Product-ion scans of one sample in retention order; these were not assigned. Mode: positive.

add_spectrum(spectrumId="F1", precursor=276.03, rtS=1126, ions=[(81.0409,4),(115.9167,1),(162.0352,3),(184.1818,8),(188.0799,5),(193.9626,2),(197.2012,6),(201.2004,4),(203.1585,6),(204.1199,8),(206.2500,1),(207.0000,2),(215.1827,6),(215.9524,5),(219.2775,12),(229.2863,4),(233.1698,4),(234.1168,18),(234.8282,100),(244.9245,29),(246.2281,13),(248.1258,3),(252.0070,7),(257.2102,24),(258.1047,34),(258.9465,27),(261.0360,4)])

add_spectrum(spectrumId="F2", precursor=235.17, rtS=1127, ions=[(95.0211,1),(101.0755,3),(107.0313,1),(108.9924,5),(113.0661,4),(122.8726,6),(128.9151,1),(134.9268,4),(143.1084,1),(149.0942,5),(161.1933,5),(163.1713,1),(177.1165,1),(179.0345,100),(181.1047,3),(188.9635,4),(191.0893,2),(193.1156,16),(193.9025,34),(199.2088,2),(207.1224,19),(217.1924,22),(218.1658,5)])

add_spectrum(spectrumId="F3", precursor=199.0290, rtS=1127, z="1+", ions=[(66.8834,15),(68.9081,36),(70.9666,13),(71.9643,13),(78.8856,20),(80.8678,39),(82.9196,100),(83.9760,13),(84.9762,6),(85.9306,16),(92.9864,29),(94.9936,43),(96.1051,7),(96.9577,87),(98.1195,12),(99.9974,23),(106.9894,40),(109.1239,9),(109.9351,7),(111.0105,21),(114.0597,36),(120.9719,54),(123.1583,6),(124.0518,6),(124.9737,18),(128.0737,28),(129.1367,8),(135.1089,10),(139.0649,13),(156.1227,8),(157.1239,6),(157.9313,94),(163.0360,21),(164.1340,6),(180.0846,10),(181.0169,41)])

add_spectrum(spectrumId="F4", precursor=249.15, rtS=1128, ions=[(84.9846,2),(96.9470,1),(107.0425,2),(118.0337,3),(121.0568,3),(124.1236,2),(127.1386,1),(135.0682,2),(136.1125,1),(137.0124,4),(139.0121,3),(140.8450,4),(143.1585,3),(146.8771,5),(150.8807,2),(152.9942,3),(163.0477,1),(171.2095,7),(172.9621,5),(175.1357,5),(179.0705,8),(189.1405,10),(190.2285,6),(191.0798,4),(193.1100,35),(195.1340,9),(199.1113,6),(202.9504,9),(212.1748,2),(213.1971,23),(217.0362,11),(221.1110,10),(228.8022,1),(230.1930,8),(231.1229,100),(232.1007,4)])

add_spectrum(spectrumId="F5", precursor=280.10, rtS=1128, ions=[(132.9270,3),(148.8951,6),(149.9190,3),(165.0936,2),(167.0872,11),(168.0323,12),(169.9692,5),(181.1210,2),(188.0969,3),(193.2297,2),(194.1447,3),(198.2126,1),(200.9604,71),(202.0091,100),(203.0913,7),(208.2168,2),(219.1219,2),(220.0858,11),(220.9003,6),(229.0412,2),(236.2545,2),(237.1756,5),(238.8834,8),(243.1599,4),(251.1694,5),(252.1782,3),(253.0212,7),(261.2620,11),(261.9505,10),(263.2647,4)])

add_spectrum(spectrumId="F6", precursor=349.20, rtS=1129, ions=[(132.0455,1),(151.1292,2),(153.1375,2),(159.0385,2),(167.1158,4),(188.1291,4),(196.9553,2),(201.1404,11),(211.1192,3),(216.1976,7),(217.0176,7),(224.1924,2),(229.2062,3),(237.2776,2),(243.1789,8),(246.8614,6),(249.1247,3),(251.2808,3),(254.8870,10),(257.2444,3),(275.2483,6),(277.1270,3),(288.2428,7),(289.2597,13),(290.7927,1),(303.2162,15),(306.0369,2),(307.1638,5),(307.7341,4),(313.0732,45),(316.1069,3),(317.2310,14),(321.0674,6),(329.3834,2),(330.9620,100),(332.2733,24)])

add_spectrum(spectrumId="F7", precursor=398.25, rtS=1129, ions=[(154.9804,6),(176.0372,4),(209.1303,2),(253.1140,3),(261.8465,13),(272.0532,4),(285.2551,10),(286.0601,6),(308.2003,8),(326.8739,4),(329.0660,14),(335.1196,6),(349.9440,17),(353.2376,19),(359.7065,6),(363.0006,5),(369.3950,13),(369.9909,12),(380.1476,91),(380.9057,100)])

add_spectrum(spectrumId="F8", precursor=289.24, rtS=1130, ions=[(90.8680,3),(104.9884,6),(109.1373,11),(111.9130,10),(117.1085,6),(128.9487,6),(133.1283,6),(144.8952,8),(151.1255,3),(159.0778,8),(161.1420,8),(162.9499,10),(165.0955,21),(171.1628,6),(184.9487,5),(190.1097,3),(196.8627,5),(207.1106,9),(210.7842,14),(221.0210,28),(222.1984,4),(229.0829,12),(230.9688,4),(233.1160,5),(243.0920,12),(244.1233,22),(246.9964,5),(247.8358,86),(252.2500,2),(255.8745,2),(257.0409,23),(258.1640,9),(271.0609,100)])

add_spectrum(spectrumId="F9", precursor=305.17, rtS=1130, ions=[(135.0010,4),(147.1059,4),(149.0838,6),(159.1128,17),(161.0676,4),(165.1985,3),(171.0466,12),(173.1913,10),(175.0239,6),(179.2259,3),(185.0519,12),(189.0150,15),(193.9180,3),(199.1759,34),(201.1315,10),(203.0948,8),(207.2552,3),(212.2247,8),(213.1711,6),(218.9620,9),(222.2158,3),(223.1831,5),(225.2421,4),(227.1340,37),(231.1713,25),(245.1622,51),(249.0930,38),(251.2452,10),(259.2070,5),(263.2581,3),(263.9572,10),(269.1617,15),(277.2900,11),(278.1683,2),(287.0462,100),(294.1422,4)])

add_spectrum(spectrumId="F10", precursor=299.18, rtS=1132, ions=[(121.0257,1),(124.0940,3),(146.9532,1),(151.9198,2),(153.0707,2),(155.1074,1),(169.0343,3),(171.1571,2),(171.9413,5),(172.9495,2),(178.9499,3),(180.9601,1),(197.2100,6),(199.1169,7),(201.1366,3),(213.2252,8),(215.1550,9),(222.9597,1),(226.2180,4),(237.2459,5),(243.1740,5),(243.8678,2),(251.1797,7),(252.1477,2),(254.0819,12),(255.0387,2),(256.8000,5),(257.3074,3),(258.0876,13),(263.1423,23),(267.2287,8),(271.0021,5),(281.2200,60),(282.0490,1),(290.2171,5),(299.1810,100)])

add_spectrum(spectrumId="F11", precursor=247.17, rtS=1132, ions=[(82.9257,2),(105.0235,5),(108.9757,1),(116.9390,5),(119.0630,3),(123.1255,7),(124.0537,5),(130.9428,10),(141.0877,4),(142.9648,8),(144.9525,47),(147.0961,5),(150.0466,2),(154.9179,13),(158.9808,8),(161.0647,4),(163.0680,2),(165.0183,4),(169.0801,10),(173.2141,10),(179.0888,3),(183.0096,10),(185.2086,18),(187.0508,20),(189.1413,3),(191.1307,4),(201.2028,18),(203.1024,2),(204.1617,1),(205.0809,8),(206.1116,2),(211.0600,68),(215.1649,1),(219.2615,1),(229.0765,100),(230.1613,4)])

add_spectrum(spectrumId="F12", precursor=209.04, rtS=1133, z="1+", ions=[(70.0764,9),(72.0489,12),(106.0000,2),(107.0847,8),(120.1192,3),(126.1353,3),(127.0631,100),(128.9594,4),(137.1236,12),(148.0408,4),(149.1684,21),(150.0242,41),(152.9907,11),(162.9897,20),(164.0656,9),(166.8533,23),(168.0475,15),(173.1166,2),(177.0818,6),(181.1402,18),(188.0816,65),(191.1150,65),(191.9582,17),(193.1842,8),(194.2323,12)])

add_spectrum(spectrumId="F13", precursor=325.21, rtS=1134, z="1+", ions=[(212.1047,3),(213.2266,2),(268.1710,24),(269.0693,100),(270.2975,1),(271.2855,1),(280.2312,2),(284.2026,2),(289.0166,1),(307.2954,3)])

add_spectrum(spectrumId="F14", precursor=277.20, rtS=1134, ions=[(145.1530,2),(162.0810,1),(171.1670,100),(193.1572,1),(207.1863,1),(217.1128,1),(218.0257,2),(218.9367,3),(221.2634,1),(231.0062,2),(232.1570,3),(235.1160,17),(235.8891,3),(242.1713,1),(257.0467,2),(259.0605,15),(265.2571,2)])

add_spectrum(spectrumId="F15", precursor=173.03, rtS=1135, ions=[(59.9299,1),(88.9425,5),(89.9714,5),(112.9383,1),(115.9877,13),(117.0074,2),(127.9989,2),(130.0656,23),(131.1073,10),(131.8914,100),(140.9089,2),(142.9973,2),(145.1067,2),(150.0188,3),(152.1102,1),(155.1440,5),(160.9606,2)])

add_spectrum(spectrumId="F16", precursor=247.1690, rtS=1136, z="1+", ions=[(108.0302,2),(112.0715,3),(116.0436,2),(120.0027,5),(124.0637,8),(125.1311,4),(129.9950,3),(134.1130,3),(142.1347,7),(144.9778,15),(146.0324,21),(151.1265,2),(156.0291,15),(160.9983,7),(163.9432,5),(165.9975,2),(170.0757,5),(173.1262,2),(173.7864,2),(176.0320,2),(186.1010,7),(187.2028,12),(188.2008,14),(189.1768,8),(192.1692,3),(202.0732,19),(205.1488,5),(206.0590,5),(210.1442,3),(211.1862,15),(211.9740,78),(219.9995,7),(227.1380,4),(230.1187,100),(231.1217,5),(239.1434,5)])

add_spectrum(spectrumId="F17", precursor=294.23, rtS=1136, ions=[(107.0558,1),(121.1622,1),(132.1587,2),(170.1773,2),(179.1599,1),(192.0533,2),(211.0646,2),(217.1786,4),(221.0189,2),(236.1967,1),(249.2304,3),(250.2067,1),(252.9915,15),(254.2277,7),(258.1162,2),(271.1714,1),(276.2747,7),(276.9204,100),(279.3128,4)])

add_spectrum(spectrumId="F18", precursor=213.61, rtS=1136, ions=[(88.0777,14),(92.8827,2),(94.0487,26),(95.0660,5),(97.1124,5),(107.0807,3),(108.1311,8),(113.0952,3),(118.8336,12),(119.8796,7),(125.0064,2),(131.1057,14),(135.1284,2),(143.0516,4),(147.1137,8),(152.9795,11),(157.1237,14),(158.0513,19),(163.1650,15),(167.0052,48),(169.0246,34),(169.9697,9),(171.0644,59),(171.9302,14),(177.0873,4),(178.2001,3),(180.9502,5),(183.1665,8),(184.1591,7),(185.0718,81),(186.0777,3),(192.9898,9),(195.0257,100),(196.0865,10),(198.1532,5),(199.1721,3)])

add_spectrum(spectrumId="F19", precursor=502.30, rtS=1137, ions=[(146.9458,5),(183.1493,9),(213.1833,16),(223.2530,14),(231.0511,50),(241.1521,20),(273.2978,5),(282.1585,11),(285.1116,26),(305.2834,37),(317.0248,46),(323.0933,100),(339.2593,28),(357.1667,2),(375.1326,39),(393.2313,18),(402.8444,18),(423.1490,10),(438.1315,17),(442.1425,12),(460.9967,13),(466.6661,18),(467.2826,45),(483.9395,9),(484.8365,47)])

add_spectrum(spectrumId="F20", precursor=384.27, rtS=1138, ions=[(145.0387,3),(148.9625,4),(157.0849,5),(158.9526,6),(173.1057,3),(185.1102,4),(187.1198,13),(189.0670,3),(200.9866,26),(203.0964,5),(208.9637,1),(219.0267,1),(233.1632,16),(236.9721,6),(239.1366,2),(250.9320,9),(255.3002,1),(257.2484,8),(261.1147,2),(263.2571,11),(273.2894,5),(281.0234,29),(296.0798,4),(299.2082,100),(302.1595,6),(317.1939,36),(320.1911,5),(321.3926,2),(323.2506,2),(331.1795,26),(339.3445,7),(342.2804,1),(349.3376,3),(366.0849,8),(367.3642,2)])

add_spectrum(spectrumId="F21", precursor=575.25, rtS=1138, ions=[(183.1204,2),(239.1327,19),(240.9480,2),(257.1339,25),(325.3756,2),(331.3680,27),(349.2505,42),(354.9752,5),(378.9574,2),(387.0243,2),(409.0498,2),(430.3841,9),(436.8856,5),(517.0624,12),(521.1620,4),(522.2495,3),(528.3986,4),(538.3348,9),(539.1433,17),(544.2819,2),(556.3066,2),(557.1530,100)])

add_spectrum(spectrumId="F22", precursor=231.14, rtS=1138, ions=[(92.9494,2),(104.8865,2),(113.1148,4),(117.0873,9),(119.0449,3),(129.0189,5),(131.0548,2),(135.1183,6),(137.0575,3),(139.0328,2),(143.0447,4),(145.0185,2),(147.1287,6),(149.1241,6),(153.0280,3),(157.1082,5),(159.0653,8),(161.0438,9),(167.0538,6),(169.1251,9),(171.0042,26),(173.1021,2),(174.9680,10),(176.9823,1),(185.1227,39),(189.0114,12),(190.0426,8),(195.0814,21),(203.0038,16),(213.1026,100),(231.1367,21)])

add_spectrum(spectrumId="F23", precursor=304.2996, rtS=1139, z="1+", ions=[(90.9150,13),(212.2058,100),(213.2076,2),(262.9028,1),(286.2597,4),(287.0077,1)])

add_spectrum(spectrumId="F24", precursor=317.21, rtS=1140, ions=[(109.1136,2),(117.1535,2),(119.1300,3),(130.9724,1),(150.9472,1),(156.9889,1),(161.0649,1),(168.9859,2),(185.1099,3),(187.0877,12),(201.0002,2),(203.1648,2),(213.0285,4),(215.2408,2),(225.1818,3),(231.0818,1),(232.0472,2),(239.0237,1),(253.2293,2),(255.0695,8),(263.2860,10),(266.9612,2),(271.1153,1),(273.1816,5),(275.1145,1),(276.1129,4),(281.0784,27),(288.9939,1),(299.1368,100),(299.7663,1)])

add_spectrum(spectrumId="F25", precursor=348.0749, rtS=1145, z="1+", ions=[(112.8958,3),(131.0365,1),(152.1352,1),(163.0333,3),(167.2097,2),(171.7909,1),(177.1304,4),(190.2127,2),(201.2156,9),(202.1812,4),(213.0345,2),(222.9903,3),(228.2068,2),(237.1978,6),(240.0345,2),(250.2132,2),(251.1185,5),(255.1172,7),(259.2872,2),(266.2699,7),(279.2577,6),(291.9955,3),(294.0396,3),(295.0923,10),(307.0291,100),(310.9921,7),(312.3156,4),(313.0837,3),(316.2007,1),(319.7236,3),(329.0209,9),(329.8133,14),(330.7489,2),(331.2807,2)])

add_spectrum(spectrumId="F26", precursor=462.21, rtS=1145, ions=[(200.1667,2),(223.2500,2),(248.0862,19),(253.2845,9),(257.8803,10),(272.8909,19),(306.8090,28),(320.8333,2),(324.9030,24),(337.1083,9),(341.2425,15),(350.0838,10),(351.3340,8),(353.0732,27),(363.2500,2),(393.4228,27),(408.4163,29),(415.3830,8),(416.1273,15),(420.8797,100),(437.9535,10),(444.0893,35),(444.8823,66)])

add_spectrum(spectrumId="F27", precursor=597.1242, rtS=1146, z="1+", ions=[(232.9633,1),(281.0183,33),(371.0978,4),(374.9137,100),(392.1194,5),(392.7732,5),(415.9341,1),(502.9774,10),(579.4300,1)])

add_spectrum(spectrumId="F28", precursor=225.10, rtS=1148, ions=[(99.9615,2),(177.0125,22),(177.9528,38),(179.0214,100)])

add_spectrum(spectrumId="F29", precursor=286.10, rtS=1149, ions=[(88.0754,81),(108.9153,32),(119.1432,7),(137.1135,23),(140.1155,9),(155.8462,19),(169.1667,3),(174.1204,10),(176.9446,26),(199.1176,12),(204.0908,27),(212.1525,28),(214.1205,11),(216.0829,24),(229.1594,20),(230.2380,18),(233.0860,11),(235.0355,18),(236.1171,15),(242.2116,46),(244.3020,100),(245.0095,40),(250.2426,26),(251.0286,8),(258.0179,81),(267.1773,17),(268.1805,99),(269.2009,71),(273.9204,35),(277.0691,62)])

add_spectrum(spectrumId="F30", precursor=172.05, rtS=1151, ions=[(59.9007,4),(71.9311,12),(73.8779,4),(84.9072,2),(88.0047,14),(88.8970,55),(90.0019,19),(102.0818,9),(116.0470,49),(125.9769,5),(130.0721,100),(130.9061,6),(150.9351,4),(153.9288,6),(154.9230,11),(168.9950,20)])

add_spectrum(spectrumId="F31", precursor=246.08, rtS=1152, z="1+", ions=[(103.1164,4),(155.1667,1),(164.1294,46),(169.1391,17),(170.1606,11),(171.0833,2),(174.2237,10),(175.0790,7),(177.0000,2),(178.0260,26),(183.8410,19),(187.0761,27),(188.0918,10),(200.8400,13),(202.8423,17),(205.0411,32),(209.1294,32),(212.9179,20),(218.1179,6),(227.2037,10),(228.0068,100),(229.1957,30)])

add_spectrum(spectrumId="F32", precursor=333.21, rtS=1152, ions=[(113.0738,4),(141.0999,4),(178.9809,4),(183.0252,20),(187.0150,8),(199.2047,3),(201.0751,14),(204.9562,3),(207.2327,5),(208.9950,6),(213.0937,5),(217.0099,6),(235.0662,3),(242.0491,5),(243.2264,4),(244.0166,5),(246.1373,17),(250.0732,4),(252.0701,31),(254.1194,3),(259.9291,6),(260.9467,16),(269.0632,15),(271.3217,6),(273.2852,6),(277.1557,6),(279.2039,12),(287.2419,11),(289.1032,5),(291.0753,5),(297.1004,38),(298.3490,5),(301.1721,5),(305.7512,7),(315.2250,100),(324.1344,13)])

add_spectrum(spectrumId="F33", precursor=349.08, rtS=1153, ions=[(113.1474,3),(114.9185,3),(125.0422,3),(130.9117,3),(140.0681,3),(140.8673,4),(148.9793,3),(160.9068,4),(163.1356,3),(179.2301,3),(191.0330,6),(201.2494,3),(205.1611,5),(211.0827,3),(223.0519,6),(230.9592,5),(237.0321,6),(245.1167,2),(253.3191,4),(261.1583,5),(263.1570,10),(281.1085,28),(287.1811,5),(288.2483,2),(293.0555,3),(299.1201,19),(303.0714,14),(304.8468,4),(306.2140,7),(307.1169,3),(307.9552,21),(313.2690,56),(317.1427,18),(317.9614,4),(331.0743,100),(333.9582,2)])

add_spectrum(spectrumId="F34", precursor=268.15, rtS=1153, ions=[(102.9646,1),(119.0296,1),(133.0712,3),(135.8868,4),(142.1257,1),(151.0863,2),(160.0315,1),(166.0457,1),(177.1590,6),(188.0823,1),(193.8721,2),(209.8849,1),(212.0890,6),(220.0967,3),(222.9781,100),(226.1835,9),(227.0341,18),(237.9997,4),(239.1255,2),(240.0274,1),(250.2066,20),(251.2613,3),(255.7909,1)])

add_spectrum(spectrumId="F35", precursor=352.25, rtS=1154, ions=[(168.0203,4),(189.1679,1),(199.1748,2),(205.0082,3),(209.1883,7),(214.0819,2),(223.0675,2),(228.2299,3),(242.0827,9),(245.1739,4),(250.1017,7),(252.1180,2),(253.1136,2),(268.2489,10),(270.1635,2),(271.0619,7),(281.3000,11),(282.1919,2),(288.1179,1),(289.3101,3),(299.1510,35),(306.0903,4),(307.1262,12),(311.1184,3),(316.2243,3),(317.0756,100),(325.1833,2),(334.0006,13),(334.8713,15)])

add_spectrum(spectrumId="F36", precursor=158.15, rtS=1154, ions=[(56.9916,4),(75.9359,3),(87.9611,2),(101.9217,100),(106.8542,11),(112.0117,1),(115.8459,8),(116.9550,40),(130.0769,3),(135.1781,3),(137.0200,1),(140.0262,3)])

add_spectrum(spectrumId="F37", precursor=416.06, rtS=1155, ions=[(175.1300,3),(184.9773,7),(272.0428,3),(292.9019,6),(296.2500,1),(303.2183,4),(307.0344,14),(345.9432,3),(352.9702,11),(355.3333,2),(362.4384,3),(371.1667,1),(375.1771,100),(376.4200,5),(380.1195,5),(384.0833,1),(397.7566,37),(398.4918,14),(406.9716,3),(408.0002,10)])

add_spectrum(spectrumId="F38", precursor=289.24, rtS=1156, ions=[(109.0765,22),(116.9422,2),(119.1297,2),(144.9467,8),(147.1258,1),(161.1090,3),(165.1291,2),(183.1662,20),(190.1686,5),(193.1799,5),(197.1568,7),(198.1695,8),(211.0291,5),(213.1140,2),(216.9364,11),(221.1990,6),(224.8981,13),(226.9944,6),(231.0896,12),(233.1993,11),(235.2788,6),(242.9650,8),(244.0236,14),(247.8169,40),(253.1587,19),(256.9858,21),(260.9890,8),(271.0088,100),(287.1996,6)])

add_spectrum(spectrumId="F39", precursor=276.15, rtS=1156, ions=[(140.1201,12),(145.1162,4),(174.1330,2),(194.0506,2),(214.2040,3),(215.9187,5),(226.1131,3),(232.0747,4),(234.7379,100),(244.1508,17),(247.0361,2),(250.7463,6),(252.7191,2),(259.0959,28),(261.9525,2)])

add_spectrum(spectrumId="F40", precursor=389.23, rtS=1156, ions=[(149.0434,43),(153.1435,19),(158.9626,5),(166.0736,29),(166.9704,30),(170.2029,20),(177.1497,25),(179.1551,32),(182.9607,8),(232.0668,15),(239.1032,19),(242.7832,6),(254.9653,6),(277.0437,9),(279.1070,10),(307.1912,9),(330.4016,35),(331.0445,10),(335.3435,50),(342.9809,100),(345.1829,25),(348.1187,9),(357.3333,3),(371.2183,82),(371.9844,29)])

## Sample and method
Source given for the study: sea water
Acquired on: TSQ Vantage (Thermo Scientific)
Material: surface seawater
Setting: coastal bay, surface water
Method: reverse phase LC, TSQ Vantage SRM, ESI
Study: MetaboLights MTBLS293 - GNPS Metabolites from surface seawater collected in Narragansett Bay
Keywords: sea water
